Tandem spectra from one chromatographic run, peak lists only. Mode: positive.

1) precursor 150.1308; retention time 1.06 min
{"masses": [135.104,134.097,136.107,120.079,94.079,106.065,116.937,121.088,107.076,117.059,118.929,91.054,90.976,93.064,138.002,136.949], "heights": [100,53,24,14,14,11,10,10,9,9,9,8,8,8,7,5]}

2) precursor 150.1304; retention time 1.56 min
{"masses": [135.103,134.098,120.078,136.110,122.093,137.124,103.057,108.077,106.061,116.932,150.129,107.071,91.055,134.937], "heights": [100,38,37,17,13,10,10,9,8,8,8,8,6,6]}

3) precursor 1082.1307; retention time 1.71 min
{"masses": [144.081,161.106,162.108,145.085,101.002,107.967,157.081,909.791,922.018,879.629,145.952,916.695,893.733,251.133,162.198], "heights": [100,57,20,17,14,12,9,9,9,8,7,7,6,5,5]}

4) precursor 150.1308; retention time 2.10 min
{"masses": [135.103,134.096,136.105,120.082,106.063,105.059,122.098,96.080,132.082,134.943,135.134,108.081,135.030,95.066,136.063,136.128,116.932,115.900], "heights": [100,43,17,17,11,10,10,9,7,7,7,7,7,6,6,6,6,5]}

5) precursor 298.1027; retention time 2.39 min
{"masses": [136.062,196.899,210.893,233.928,207.952,120.082,101.983,237.899,137.063,143.975,289.892,295.975,260.911,222.929,228.912,246.903,94.042,149.019], "heights": [100,13,12,12,12,11,11,10,10,10,10,10,10,10,9,9,9,9]}

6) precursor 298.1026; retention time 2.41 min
{"masses": [136.062,119.035,230.900,182.052,273.915,176.895,260.889,124.113,117.001,166.053,137.063,138.060,192.929,168.938,212.091,282.910,152.059,120.838], "heights": [100,27,23,19,19,18,18,17,16,16,16,16,16,16,15,15,15,14]}

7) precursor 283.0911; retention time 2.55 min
{"masses": [136.061,137.065,245.897,232.907,202.947,210.879,226.914,263.910,119.033,164.932,253.885,107.084,131.005,203.917,245.919,126.979,180.979,231.942], "heights": [100,30,24,21,20,20,17,17,16,16,15,14,14,14,14,14,14,14]}

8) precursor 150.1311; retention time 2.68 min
{"masses": [135.104,134.098,150.128,120.083,122.102,148.117,93.062,106.064,136.107,98.961,135.887,132.077,136.080,135.906,115.048], "heights": [100,59,19,17,12,12,11,10,9,9,9,9,8,5,3]}

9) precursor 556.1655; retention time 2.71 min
{"masses": [136.062,237.115,225.096,337.943,502.656,221.112,385.155,358.179,110.069,119.038,311.216,454.175,283.139,304.115,228.173,337.208,407.309,311.693], "heights": [100,16,15,14,14,13,13,13,12,12,12,12,12,12,12,12,12,12]}

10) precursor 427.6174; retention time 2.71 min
{"masses": [136.061,112.050,216.087,192.078,387.086,193.083,113.051,209.048,354.176,134.038,269.919,214.066,294.076,112.067,183.115,184.091,317.149,147.116], "heights": [100,51,21,16,15,14,13,12,12,12,11,11,11,10,10,10,10,10]}

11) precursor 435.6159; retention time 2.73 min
{"masses": [152.057,112.052,136.064,192.087,354.056,332.077,299.173,324.080,368.845,240.177,236.156,373.219,126.103,265.105,269.135,348.926,414.741,159.041], "heights": [100,62,32,23,19,18,17,16,16,16,16,15,15,15,15,14,14,14]}

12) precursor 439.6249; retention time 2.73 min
{"masses": [136.063,216.088,332.078,129.098,388.729,257.155,355.908,329.133,420.757,346.139,356.235,320.076,104.110,112.049,429.183,372.028,305.933,291.848], "heights": [100,22,10,7,6,6,6,6,6,5,5,5,5,5,5,5,5,5]}

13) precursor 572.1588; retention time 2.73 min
{"masses": [152.057,135.029,207.083,113.112,216.084,201.077,137.941,241.087,323.066,107.041,361.002,127.051,171.113,175.043,217.077,417.713,245.121,359.178], "heights": [100,13,11,9,8,8,8,8,7,7,7,7,7,7,7,7,6,6]}

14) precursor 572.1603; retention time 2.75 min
{"masses": [152.057,207.081,437.664,135.029,172.075,264.117,466.979,408.828,539.589,208.073,110.039,140.015,339.140,561.931,158.963,225.125,355.176,453.886], "heights": [100,27,19,17,13,12,12,12,12,11,11,11,11,11,10,10,10,10]}

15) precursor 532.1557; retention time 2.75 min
{"masses": [112.049,152.054,348.717,406.923,528.633,442.197,161.065,398.250,131.082,147.116,368.329,110.091,136.061,362.054,105.067,491.147,377.788,384.104], "heights": [100,41,23,22,22,22,21,20,20,20,20,20,20,19,19,19,18,18]}

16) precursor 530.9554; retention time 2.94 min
{"masses": [187.143,129.100,511.032,171.120,215.135,387.755,243.124,291.684,435.243,445.265,459.563,440.478,459.905,414.002,451.007,196.099,271.116,281.099], "heights": [100,32,25,24,24,22,22,21,21,21,21,21,21,20,20,19,19,19]}

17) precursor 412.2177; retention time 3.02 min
{"masses": [184.074,185.075,361.755,223.091,337.098,104.105,319.016,207.064,115.089,152.113,232.128,109.100,312.178,139.053,224.126,268.107,125.003,258.110], "heights": [100,38,24,22,22,22,22,22,20,20,20,19,19,19,19,19,18,18]}

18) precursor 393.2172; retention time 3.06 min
{"masses": [120.080,173.050,208.976,342.155,211.020,213.052,356.117,129.101,130.051,136.076,205.104,242.910,265.711,287.951,256.112,161.085,228.145,341.022], "heights": [100,42,41,40,40,40,40,39,39,38,38,38,38,38,37,37,36,36]}

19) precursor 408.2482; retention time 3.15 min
{"masses": [350.717,167.114,360.408,262.090,322.694,116.072,239.052,379.225,147.089,261.150,330.198,323.195,379.690,129.068,293.053,399.716,115.048,360.147], "heights": [100,96,74,72,68,67,66,66,64,64,63,62,62,61,61,61,60,59]}

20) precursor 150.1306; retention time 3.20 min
{"masses": [135.104,134.097,120.080,136.107,150.128,108.079,106.065,138.091,120.111,122.098,107.067,121.083,91.054,118.067,136.980,137.112,148.119,134.938], "heights": [100,50,23,18,16,7,6,6,6,5,5,5,5,5,5,5,3,3]}

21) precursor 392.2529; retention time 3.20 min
{"masses": [392.248,172.099,144.101,344.218,305.689,343.717,263.113,362.239,179.100,277.173,333.094,247.185,344.187,308.102,373.196,169.127,278.171,185.036], "heights": [100,27,23,18,18,12,12,12,11,11,11,11,11,10,10,10,10,10]}

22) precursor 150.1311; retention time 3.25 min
{"masses": [135.105,134.097,120.080,150.127,136.108,122.093,104.045,109.089,118.076,107.070,132.084,121.085,135.134,148.117,91.054,91.075,97.993,122.058], "heights": [100,51,25,20,16,8,5,5,5,4,4,4,4,4,4,4,3,3]}

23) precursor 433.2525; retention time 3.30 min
{"masses": [169.134,286.178,120.081,217.131,245.129,126.053,129.103,197.124,170.139,189.124,244.922,141.098,132.102,198.133,310.226,113.074,359.660,131.070], "heights": [100,52,44,39,34,28,27,25,24,23,19,19,18,18,18,18,18,17]}

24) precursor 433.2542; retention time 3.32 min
{"masses": [169.133,120.081,197.129,217.133,189.122,286.178,245.129,129.102,329.081,170.133,116.069,218.135,291.107,110.076,344.201,330.143,242.126,251.130], "heights": [100,75,64,42,41,33,31,26,25,23,18,17,16,16,16,15,15,14]}

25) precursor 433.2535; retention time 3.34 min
{"masses": [169.133,217.135,197.125,245.127,198.129,120.079,217.079,288.900,156.103,360.880,379.158,181.019,245.153,335.182,359.109,388.127,144.106,97.059], "heights": [100,57,34,33,31,23,22,22,22,22,22,21,21,20,20,20,20,19]}

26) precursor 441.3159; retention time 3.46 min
{"masses": [185.164,213.160,116.070,229.155,186.167,214.163,199.180,117.077,157.167,137.899,115.063,351.883,215.169,165.106,213.049,377.227,155.083,228.178], "heights": [100,74,52,32,19,15,11,7,6,5,5,5,5,4,4,4,4,4]}

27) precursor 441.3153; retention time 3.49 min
{"masses": [185.165,213.159,229.155,116.071,186.167,288.951,117.074,158.131,217.144,227.064,269.958,296.120,353.243,130.050,283.149,367.122,214.162,199.178], "heights": [100,88,45,23,19,12,11,11,11,11,10,10,10,10,10,10,10,10]}

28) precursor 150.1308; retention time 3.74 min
{"masses": [135.104,134.096,120.081,150.127,136.106,107.075,118.065,148.109,91.069,94.071,95.089,119.073,137.105,121.081,136.863,106.063,120.943,115.057], "heights": [100,39,23,19,11,10,9,5,4,4,4,4,4,4,4,4,4,3]}

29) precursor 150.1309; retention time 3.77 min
{"masses": [135.104,134.096,120.079,150.128,107.074,121.084,136.108,93.070,91.059,116.973,108.081,136.003,119.073,148.114,108.904,137.143,106.061,137.098], "heights": [100,55,18,15,12,10,9,5,4,4,4,3,3,3,3,3,3,3]}

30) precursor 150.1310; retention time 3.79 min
{"masses": [135.104,134.096,136.107,120.081,138.091,137.114,124.073,121.087,107.073,108.084,104.051,87.960,116.930,118.063,133.088,121.000,94.063,119.075], "heights": [100,58,29,25,7,5,4,4,4,4,4,4,4,4,4,4,4,4]}

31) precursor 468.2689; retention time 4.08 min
{"masses": [132.104,361.391,292.922,298.133,135.078,425.344,205.047,310.134,104.108,311.822,326.067,228.118,136.063,209.082,239.123,145.107,350.078,139.023], "heights": [100,80,78,74,71,70,69,69,67,66,66,64,63,63,63,62,62,60]}

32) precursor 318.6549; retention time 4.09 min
{"masses": [120.080,156.078,121.084,232.947,237.034,203.063,259.035,105.067,230.958,297.886,151.005,175.085,244.909,226.052,170.055,123.907,205.121,192.946], "heights": [100,33,28,22,21,21,21,19,19,19,18,18,17,17,17,16,16,16]}

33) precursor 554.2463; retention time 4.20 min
{"masses": [277.180,351.219,249.192,369.226,278.185,137.060,126.056,354.273,173.139,203.186,137.138,142.996,383.223,289.111,173.024,466.811,250.183,362.914], "heights": [100,90,28,25,20,19,14,14,13,13,12,12,12,12,12,12,11,11]}

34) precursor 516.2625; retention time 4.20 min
{"masses": [472.264,211.099,302.375,393.822,131.052,443.227,269.132,273.159,295.156,497.005,97.061,331.147,340.145,129.096,238.081,212.138,257.155,289.080], "heights": [100,92,90,90,84,83,82,79,79,79,78,78,78,73,71,70,70,70]}

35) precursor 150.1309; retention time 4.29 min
{"masses": [135.104,134.097,136.109,120.081,107.070,119.073,106.065,96.070,91.038,112.977,134.854,117.071,116.054,118.072,91.052,94.060,104.011,108.080], "heights": [100,38,22,18,7,6,4,4,4,3,3,3,3,3,3,3,3,3]}

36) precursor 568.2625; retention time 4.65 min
{"masses": [277.180,351.218,278.186,249.185,352.217,137.059,383.242,149.092,384.254,193.117,279.194,364.211,241.158,565.248,261.142,231.176,213.164,132.104], "heights": [100,56,35,29,27,26,20,13,12,11,11,11,10,9,9,9,8,8]}

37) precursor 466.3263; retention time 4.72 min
{"masses": [337.253,412.285,158.081,413.288,338.256,209.134,319.244,320.243,227.144,199.148,133.104,185.135,227.182,277.193,241.197,145.103,187.149,159.120], "heights": [100,84,45,37,37,36,35,32,29,27,24,24,18,18,18,17,17,16]}

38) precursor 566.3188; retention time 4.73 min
{"masses": [184.074,277.179,351.215,137.059,249.178,278.184,566.312,185.079,477.475,373.165,393.822,106.050,364.206,177.126,347.225,301.083,260.047,386.444], "heights": [100,56,25,16,12,9,9,8,8,8,8,7,7,7,6,6,6,6]}

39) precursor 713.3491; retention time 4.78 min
{"masses": [711.329,129.105,549.262,265.154,508.065,375.151,341.174,119.084,159.124,591.789,591.838,339.191,110.068,344.967,472.950,711.453,525.126,535.193], "heights": [100,33,31,29,29,29,28,26,26,26,26,25,24,24,24,24,23,22]}

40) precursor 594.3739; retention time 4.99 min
{"masses": [104.106,377.235,303.198,132.106,428.927,181.082,107.967,471.169,452.144,179.108,171.136,455.138,408.969,125.095,343.161,119.081,347.147,153.087], "heights": [100,85,83,64,44,40,38,36,36,35,35,35,34,33,33,32,32,31]}

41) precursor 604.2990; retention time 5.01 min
{"masses": [184.074,420.279,345.243,401.269,189.131,151.111,229.160,327.230,291.152,155.108,185.077,377.232,133.104,109.102,176.114,95.087,131.087,147.082], "heights": [100,43,37,34,31,28,27,23,21,20,20,18,16,15,15,15,14,14]}

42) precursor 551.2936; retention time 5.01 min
{"masses": [549.269,107.088,439.161,443.198,509.312,372.867,450.387,317.089,435.228,109.139,239.102,139.079,331.230,441.182,203.046,250.110,245.064,229.099], "heights": [100,10,9,7,7,6,6,6,6,6,6,6,6,6,6,5,5,5]}

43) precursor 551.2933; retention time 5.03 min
{"masses": [549.263,387.220,338.089,298.883,259.086,454.951,549.338,448.185,133.046,175.037,349.048,139.077,173.147,445.253,317.191,275.044,307.153,161.128], "heights": [100,18,18,17,17,16,16,15,15,15,15,15,15,15,15,14,14,14]}

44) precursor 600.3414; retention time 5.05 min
{"masses": [184.073,104.107,105.114,121.101,251.137,258.110,472.487,163.069,557.304,119.084,120.080,472.119,345.235,522.820,597.302,191.148,320.863,564.307], "heights": [100,19,11,10,9,9,9,9,9,9,9,9,9,9,8,8,8,8]}

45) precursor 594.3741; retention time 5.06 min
{"masses": [132.101,104.108,592.346,178.106,416.218,577.357,488.967,201.131,247.091,415.896,105.112,181.087,339.074,380.171,204.045,438.209,191.073,262.928], "heights": [100,90,49,46,44,42,32,30,30,30,29,28,28,28,28,28,27,27]}

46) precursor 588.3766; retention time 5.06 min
{"masses": [184.075,124.998,185.081,403.287,405.292,132.091,415.166,173.100,373.272,289.215,111.906,293.168,237.157,489.900,107.963,295.169,247.128,391.176], "heights": [100,13,11,11,10,9,9,8,8,8,8,8,7,7,7,7,7,7]}

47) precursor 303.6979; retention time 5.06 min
{"masses": [184.073,168.060,197.817,109.102,115.042,171.061,192.126,207.070,264.211,125.001,137.136,206.101,139.110,193.156,133.100,197.092,205.076,136.033], "heights": [100,19,17,16,16,16,16,16,16,15,15,15,15,14,14,14,14,13]}

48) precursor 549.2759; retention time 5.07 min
{"masses": [547.254,139.114,370.340,359.136,186.116,387.995,407.344,546.215,181.119,395.474,169.013,408.864,291.155,104.108,151.079,184.069,199.104,312.112], "heights": [100,60,56,50,49,48,46,44,43,43,43,41,39,38,38,37,37,37]}

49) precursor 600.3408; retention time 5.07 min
{"masses": [184.074,104.108,131.088,155.104,260.119,305.207,275.189,269.157,181.105,212.097,388.042,161.093,269.108,224.123,276.908,311.071,392.717,517.274], "heights": [100,32,32,23,18,17,17,16,16,16,16,15,15,15,15,15,15,15]}

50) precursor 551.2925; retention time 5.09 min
{"masses": [551.286,549.266,169.091,173.131,284.108,379.136,536.363,279.175,341.192,165.055,347.347,379.175,548.255,186.135,241.081,518.330,293.142,475.772], "heights": [100,75,14,13,12,12,12,12,12,11,11,11,11,11,11,11,11,11]}

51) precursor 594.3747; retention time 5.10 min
{"masses": [104.107,592.338,305.216,371.986,132.105,206.115,411.272,377.160,427.186,115.078,254.015,123.085,105.110,242.037,314.090,121.099,235.121,331.187], "heights": [100,65,52,43,40,40,36,35,34,32,32,32,31,31,31,31,31,30]}

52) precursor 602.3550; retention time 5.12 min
{"masses": [184.075,207.125,287.071,201.134,320.275,185.075,182.087,183.106,146.053,418.270,151.111,168.078,230.125,237.167,406.149,271.114,349.911,499.159], "heights": [100,15,15,14,14,13,13,13,13,12,12,12,12,12,12,12,12,12]}

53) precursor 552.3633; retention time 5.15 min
{"masses": [534.347,184.073,132.101,104.106,207.101,409.314,267.046,535.350,470.369,499.002,157.129,480.972,154.058,147.082,252.143,236.159,281.116,276.213], "heights": [100,70,49,36,33,24,24,23,23,21,21,21,20,20,20,19,19,18]}

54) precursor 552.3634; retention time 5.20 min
{"masses": [104.107,534.343,550.336,132.102,105.110,184.077,236.153,535.340,550.268,252.145,171.087,381.200,129.100,357.166,509.927,474.531,549.265,223.138], "heights": [100,48,45,35,17,12,12,11,9,9,8,8,8,8,8,7,7,7]}

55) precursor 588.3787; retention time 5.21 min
{"masses": [184.074,185.078,405.301,227.187,335.197,312.086,104.112,202.074,363.145,458.174,412.793,423.328,158.088,166.133,319.076,398.949,211.093,287.161], "heights": [100,32,21,12,12,12,11,11,11,11,11,11,11,11,11,11,10,10]}

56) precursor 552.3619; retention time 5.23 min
{"masses": [550.336,104.106,534.344,132.100,184.077,195.133,260.166,325.122,243.882,129.095,138.135,178.102,232.940,349.129,173.131,366.226,437.251,109.063], "heights": [100,98,94,34,30,22,20,20,20,20,20,20,19,19,18,18,18,18]}

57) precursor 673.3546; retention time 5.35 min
{"masses": [215.180,257.191,163.062,275.198,131.083,239.180,161.129,213.162,173.133,145.101,157.100,175.148,214.165,229.195,169.101,145.052,159.116,121.099], "heights": [100,96,50,48,47,39,38,38,37,35,35,33,33,31,30,29,29,26]}

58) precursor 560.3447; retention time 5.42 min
{"masses": [184.073,357.655,368.149,276.064,338.107,149.097,542.320,249.179,261.115,112.985,104.104,142.945,219.019,258.116,507.992,533.191,195.100,153.055], "heights": [100,34,23,23,23,21,21,20,20,19,18,18,18,18,18,18,17,17]}

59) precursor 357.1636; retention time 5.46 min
{"masses": [156.037,276.131,147.033,219.052,228.053,293.053,201.005,131.002,311.067,112.991,170.995,217.036,200.037,133.016,193.040,199.153,238.068,191.042], "heights": [100,40,37,34,34,29,26,26,26,25,21,16,16,15,15,15,15,15]}

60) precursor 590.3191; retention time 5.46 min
{"masses": [405.300,406.303,184.074,331.262,468.256,349.275,173.022,179.142,289.211,175.149,147.117,387.295,332.266,418.291,486.281,231.159,369.277,385.275], "heights": [100,30,26,25,19,15,13,9,8,7,7,7,7,6,6,5,5,5]}

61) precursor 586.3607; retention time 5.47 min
{"masses": [184.074,405.297,568.328,401.261,569.365,584.349,185.078,349.280,405.242,137.101,348.096,387.287,290.059,98.984,195.099,205.172,131.086,155.013], "heights": [100,84,15,13,13,13,13,12,11,11,10,10,10,10,9,9,9,9]}

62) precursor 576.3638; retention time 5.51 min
{"masses": [104.106,132.102,560.357,255.123,492.843,184.067,251.121,381.103,536.487,205.050,118.076,361.709,393.289,405.307,304.146,275.123,297.107,425.012], "heights": [100,68,25,19,18,17,17,17,16,16,16,16,15,15,14,14,14,14]}

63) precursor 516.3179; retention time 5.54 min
{"masses": [184.074,119.090,241.192,155.016,333.657,258.110,259.202,175.040,238.090,143.088,352.249,143.064,186.079,223.099,173.076,215.184,104.110,239.126], "heights": [100,13,11,10,10,10,9,9,9,8,8,8,8,8,8,7,7,7]}

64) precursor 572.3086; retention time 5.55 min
{"masses": [387.288,388.289,129.055,173.020,135.116,147.121,119.088,183.117,131.085,389.297,171.113,107.082,95.047,243.188,117.069,178.174,215.177,133.100], "heights": [100,23,22,20,17,14,13,12,12,11,11,11,11,11,11,10,10,10]}

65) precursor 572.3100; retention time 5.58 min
{"masses": [387.292,295.243,388.289,229.196,215.177,173.020,109.101,400.280,155.009,129.050,119.082,145.100,159.117,157.107,201.162,185.132,313.255,352.111], "heights": [100,24,23,22,18,17,16,16,15,15,15,15,14,13,13,12,12,11]}

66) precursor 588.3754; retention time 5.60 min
{"masses": [184.073,387.293,145.099,403.286,235.136,313.254,335.222,213.177,405.298,231.179,197.132,477.414,242.037,173.124,467.336,215.179,508.710,345.218], "heights": [100,35,18,15,13,13,13,13,11,11,11,11,11,11,11,10,10,10]}

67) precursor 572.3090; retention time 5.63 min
{"masses": [387.288,388.294,145.100,183.116,215.176,197.131,129.061,217.197,314.252,135.116,285.257,313.251,147.118,229.197,179.110,351.883,324.814,389.286], "heights": [100,37,22,20,20,19,19,17,17,17,15,15,14,14,13,13,12,12]}

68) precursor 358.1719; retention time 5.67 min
{"masses": [156.036,277.139,228.057,196.110,293.053,121.100,147.029,182.993,105.067,335.191,191.018,95.087,113.059,219.051,145.052,171.081,211.147,107.089], "heights": [100,91,57,37,37,36,35,33,32,27,26,23,22,22,21,21,21,20]}

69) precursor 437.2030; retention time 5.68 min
{"masses": [303.120,295.090,273.070,295.124,205.093,132.084,132.929,308.108,237.090,421.184,233.071,165.062,307.236,421.213,150.063,219.063,318.113,218.115], "heights": [100,50,50,49,43,41,40,40,36,36,35,34,34,34,34,34,34,33]}

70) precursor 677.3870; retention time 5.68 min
{"masses": [675.355,261.221,243.211,335.263,177.161,147.119,163.148,233.227,262.223,353.266,163.111,533.273,354.270,275.135,219.204,145.051,159.115,91.053], "heights": [100,84,62,53,45,43,41,37,36,33,32,27,26,24,23,23,22,21]}

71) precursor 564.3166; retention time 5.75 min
{"masses": [505.230,146.982,381.242,506.235,382.244,359.258,360.261,507.238,184.073,119.086,145.100,201.165,246.047,240.102,177.161,264.061,318.120,104.107], "heights": [100,99,72,25,18,18,14,12,11,10,10,10,9,8,7,7,7,7]}

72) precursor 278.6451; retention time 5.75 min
{"masses": [240.100,184.073,124.998,180.954,192.957,181.028,104.109,166.063,210.970,112.993,159.118,162.950,176.026,130.028,195.105,221.094,147.022,217.100], "heights": [100,89,70,49,47,45,45,43,39,38,33,32,31,30,29,29,29,29]}

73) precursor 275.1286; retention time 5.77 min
{"masses": [131.002,156.038,112.991,203.022,158.995,98.976,149.012,194.096,191.020,147.033,105.069,107.085,227.019,209.034,153.057,233.047,196.097,204.020], "heights": [100,46,35,35,29,28,24,22,21,21,21,19,16,13,12,12,12,12]}

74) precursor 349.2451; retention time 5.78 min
{"masses": [173.133,131.086,145.101,215.180,133.102,159.117,119.085,161.132,135.117,213.162,143.084,147.118,117.070,229.195,239.182,159.080,135.077,91.053], "heights": [100,91,85,80,58,54,45,42,39,38,37,37,36,34,31,31,30,27]}

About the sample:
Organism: Acropora yongei
MS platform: maXis
Study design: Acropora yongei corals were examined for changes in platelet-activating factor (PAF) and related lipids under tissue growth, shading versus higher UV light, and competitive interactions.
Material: coral tissue extract
Extract: 70% methanol
Method: C18 UPLC, positive ESI, maXis Q-TOF
Dataset: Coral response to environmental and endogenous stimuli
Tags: coral, bleaching, growth, ontogeny
Accession: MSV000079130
